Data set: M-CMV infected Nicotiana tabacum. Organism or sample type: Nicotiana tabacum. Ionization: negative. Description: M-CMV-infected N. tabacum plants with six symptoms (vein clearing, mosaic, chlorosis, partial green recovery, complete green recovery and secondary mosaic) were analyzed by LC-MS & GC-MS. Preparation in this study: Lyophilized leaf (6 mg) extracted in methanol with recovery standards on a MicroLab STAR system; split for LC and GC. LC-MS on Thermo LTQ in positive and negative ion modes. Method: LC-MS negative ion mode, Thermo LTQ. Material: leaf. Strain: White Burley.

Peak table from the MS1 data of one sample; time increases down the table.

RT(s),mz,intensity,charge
285,635.4,9.7e2,-
285,653.4,9.0e2,-
285,654.5,8.9e2,-
285,261.2,8.2e2,-
285,713.1,7.3e2,-
285,756.9,6.4e2,-
285,328.5,2.8e3,-
285,315.0,1.3e3,-
285,524.5,1.2e3,-
285,608.5,9.3e2,-
285,549.1,8.8e2,-
285,478.1,7.9e2,-
285,436.5,7.9e2,-
285,719.1,7.8e2,-
285,610.8,7.5e2,-
285,711.4,6.3e2,-
285,820.6,6.1e2,-
286,305.1,4.4e3,-
286,343.3,3.0e3,1
286,609.0,2.1e3,-
286,716.2,1.5e3,-
286,370.7,1.1e3,-
286,591.3,8.3e2,-
286,629.5,8.1e2,-
286,362.3,7.5e2,-
286,545.2,6.9e2,-
286,602.4,6.8e2,-
286,327.4,2.1e3,-
286,388.6,7.6e2,-
286,705.7,6.8e2,-
286,415.3,6.5e2,-
286,644.8,6.2e2,-
287,829.4,2.0e3,-
287,479.2,1.2e3,-
287,585.3,7.7e2,-
287,680.1,7.6e2,-
287,374.3,7.1e2,-
287,96.1,7.0e2,-
287,564.5,6.4e2,-
287,679.3,1.0e3,-
